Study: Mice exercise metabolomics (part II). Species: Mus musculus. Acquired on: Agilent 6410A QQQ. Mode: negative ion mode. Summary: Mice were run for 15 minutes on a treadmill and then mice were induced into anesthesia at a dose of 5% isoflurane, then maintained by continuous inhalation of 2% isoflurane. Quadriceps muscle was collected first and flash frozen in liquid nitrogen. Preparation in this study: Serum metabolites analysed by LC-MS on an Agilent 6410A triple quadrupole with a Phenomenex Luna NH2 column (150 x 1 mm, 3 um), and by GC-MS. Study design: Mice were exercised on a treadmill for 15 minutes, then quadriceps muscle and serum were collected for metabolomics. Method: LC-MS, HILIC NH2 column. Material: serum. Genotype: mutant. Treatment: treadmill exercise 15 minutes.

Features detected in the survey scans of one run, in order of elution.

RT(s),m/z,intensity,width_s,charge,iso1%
10,234.926,1.0e3,43,-,-
11,233.924,9.1e2,11,-,-
14,136.939,7.9e2,17,-,-
20,177.041,9.4e2,11,-,-
21,325.020,1.9e3,16,-,-
21,174.957,8.0e2,33,-,-
24,248.046,1.8e3,12,-,-
24,327.016,8.1e2,11,-,-
29,230.986,9.5e2,32,-,-
31,339.035,1.3e3,25,-,-
33,180.993,9.3e2,27,-,-
35,332.917,8.1e2,43,-,-
36,312.909,1.4e3,12,-,-
36,177.041,9.7e2,24,-,-
37,417.071,1.7e3,19,-,-
38,325.019,1.4e3,15,-,-
41,227.200,1.1e3,12,-,-
45,326.030,7.8e2,22,-,-
51,284.268,1.0e3,9,-,-
52,209.937,1.2e3,50,-,-
53,325.020,1.7e3,11,-,-
54,256.239,1.4e3,35,-,-
55,263.057,1.9e3,51,-,-
55,327.020,8.8e2,36,-,-
56,329.095,8.1e2,12,-,-
57,250.041,8.7e2,30,-,-
57,644.959,7.8e2,57,-,-
58,199.807,1.1e3,51,-,-
58,234.923,9.4e2,23,-,-
58,316.063,8.4e2,46,-,-
59,271.160,8.4e2,27,-,-
60,180.992,8.7e2,35,-,-
61,325.025,1.4e3,11,-,-
61,280.990,9.5e2,26,-,-
62,157.127,2.8e3,8,-,-
62,235.185,9.8e2,28,-,-
63,326.028,8.3e2,9,-,-
64,233.925,1.2e3,66,-,-
64,250.044,8.6e2,5,-,-
64,326.034,8.1e2,24,-,-
64,136.892,8.0e2,19,-,-
65,199.810,1.0e3,7,-,-
66,234.925,9.8e2,34,-,-
67,193.059,2.1e3,7,-,-
67,330.924,1.2e3,26,-,-
67,316.068,7.9e2,11,-,-
68,339.036,1.5e3,47,-,-
68,177.043,1.1e3,23,-,-
69,162.843,8.9e2,14,-,-
69,314.907,8.7e2,70,-,-
70,199.806,1.3e3,27,-,-
70,345.091,1.2e3,34,1,28
72,209.934,1.3e3,25,-,-
72,271.083,1.0e3,4,-,-
72,235.181,1.0e3,14,-,-
72,227.201,9.4e2,7,-,-
72,330.086,8.3e2,19,-,-
72,250.039,8.0e2,7,-,-
75,336.898,8.3e2,9,-,-
76,330.083,1.0e3,20,-,-
76,271.086,9.1e2,26,-,-
78,330.920,1.3e3,45,-,-
78,329.099,9.3e2,16,-,-
78,336.902,9.1e2,18,-,-
78,232.999,8.3e2,21,-,-
80,312.909,1.7e3,50,1,26
80,194.907,1.5e3,25,-,-
80,234.006,9.7e2,22,-,-
80,329.093,8.2e2,11,-,-
81,285.103,3.8e3,68,-,-
81,325.022,1.7e3,28,-,-
81,180.992,9.2e2,26,-,-
82,134.895,1.8e3,12,-,-
84,248.045,2.1e3,60,-,-
84,271.159,8.5e2,13,-,-
84,250.044,8.3e2,26,-,-
85,209.068,9.3e2,23,-,-
86,326.028,9.3e2,8,-,-
86,330.973,8.5e2,8,-,-
86,332.917,8.0e2,17,-,-
87,345.092,1.2e3,10,-,-
87,330.978,9.0e2,16,-,-
87,160.844,8.3e2,15,-,-
90,130.993,8.8e2,10,-,-
92,747.489,1.4e3,5,1,59
92,230.989,1.2e3,28,-,-
93,657.518,2.1e3,6,-,-
93,670.583,1.1e3,6,-,-
93,659.508,1.1e3,9,-,-
93,280.986,9.9e2,27,-,-
94,599.502,3.7e3,8,-,-
94,684.590,2.9e3,8,-,-
94,279.234,2.9e3,8,1,26
94,586.499,1.8e3,7,1,31
94,685.553,1.5e3,9,-,-
94,673.491,1.3e3,4,-,-
94,661.495,9.1e2,6,-,-
94,605.498,8.0e2,8,-,-
95,572.482,3.8e3,8,1,51
95,309.224,2.5e3,6,1,29
95,628.523,2.3e3,6,-,-
95,649.501,2.0e3,8,1,52
95,327.233,2.0e3,6,-,-
95,562.520,1.6e3,5,-,-
95,697.506,1.5e3,7,-,-
95,614.526,1.3e3,8,-,-
95,121.032,1.2e3,35,-,-
95,665.532,9.2e2,6,-,-
95,646.614,8.9e2,8,1,50
95,638.572,8.7e2,9,-,-
96,610.542,3.8e3,6,1,50
96,622.541,3.4e3,9,1,58
96,706.631,2.9e3,5,1,62
96,596.528,2.9e3,7,-,-
96,723.517,2.6e3,9,1,62
96,235.183,2.1e3,9,-,-
96,242.177,2.0e3,9,-,-
96,585.343,1.7e3,6,1,37
96,771.524,1.4e3,8,-,-
96,195.811,1.4e3,7,-,-
96,773.539,1.0e3,8,-,-
96,388.821,1.0e3,13,-,-
96,663.513,9.8e2,6,-,-
96,407.257,8.7e2,7,-,-
96,529.459,8.7e2,6,-,-
96,386.820,8.5e2,10,-,-
96,711.536,8.3e2,7,-,-
97,334.311,9.2e2,11,-,-
97,223.028,9.0e2,9,-,-
97,209.072,8.0e2,13,-,-
98,350.307,3.1e3,7,1,26
98,426.357,2.6e3,6,-,-
98,352.322,1.8e3,7,1,37
98,566.539,1.1e3,9,-,-
99,412.344,3.6e3,7,-,-
99,410.328,2.3e3,7,-,-
99,413.288,2.2e3,7,-,-
99,413.336,1.5e3,7,-,-
99,384.312,9.8e2,6,-,-
99,386.301,8.6e2,6,-,-
99,439.269,7.8e2,8,-,-
100,898.494,2.2e3,19,1,57
100,901.520,1.1e3,19,-,-
100,428.339,1.1e3,6,-,-
100,916.468,8.3e2,9,1,51
100,914.464,8.3e2,7,-,-
101,847.605,3.6e3,5,-,-
101,824.553,2.5e3,7,-,-
101,473.220,2.4e3,6,-,-
101,876.578,2.3e3,4,-,-
101,393.276,2.0e3,10,-,-
101,388.297,1.4e3,7,-,-
101,856.564,1.3e3,6,-,-
101,365.248,1.2e3,9,-,-
101,404.292,1.2e3,5,-,-
101,886.555,1.1e3,5,1,50
101,774.527,8.9e2,14,-,-
101,913.572,7.8e2,7,-,-
102,822.575,3.9e3,8,1,41
102,767.530,2.8e3,12,-,-
102,797.549,2.5e3,8,1,26
102,778.557,1.8e3,8,-,-
102,770.539,1.8e3,10,-,-
102,832.593,1.8e3,5,-,-
102,855.571,1.6e3,9,-,-
102,742.531,1.6e3,6,-,-
102,780.547,1.5e3,10,-,-
102,746.493,1.5e3,4,1,72
102,745.481,1.4e3,14,-,-
102,813.530,1.4e3,4,-,-
102,744.554,1.4e3,5,-,-
102,673.479,9.7e2,9,-,-
102,881.590,9.2e2,4,-,-
103,421.146,1.7e3,6,-,-
104,605.316,1.3e3,12,-,-
104,528.295,1.0e3,15,-,-
104,474.233,8.2e2,7,-,-
104,741.496,7.9e2,4,-,-
105,558.332,3.8e3,10,1,32
105,582.370,3.3e3,11,1,39
105,580.344,2.6e3,12,-,-
105,584.357,2.5e3,9,-,-
105,176.046,2.4e3,42,-,-
105,409.237,1.6e3,10,-,-
105,581.359,1.5e3,15,-,-
105,489.281,1.2e3,17,-,-
105,552.317,1.2e3,5,-,-
105,177.042,9.3e2,28,-,-
105,663.364,9.1e2,6,-,-
106,578.328,1.9e3,14,-,-
106,271.091,1.2e3,11,-,-
106,878.577,1.1e3,6,-,-
106,630.341,8.6e2,14,-,-
106,211.067,8.2e2,9,-,-
107,661.372,1.1e3,10,-,-
108,331.108,1.2e3,6,-,-
108,280.986,8.5e2,5,-,-
109,487.286,1.7e3,21,-,-
109,274.053,1.7e3,8,-,-
109,437.258,1.5e3,5,-,-
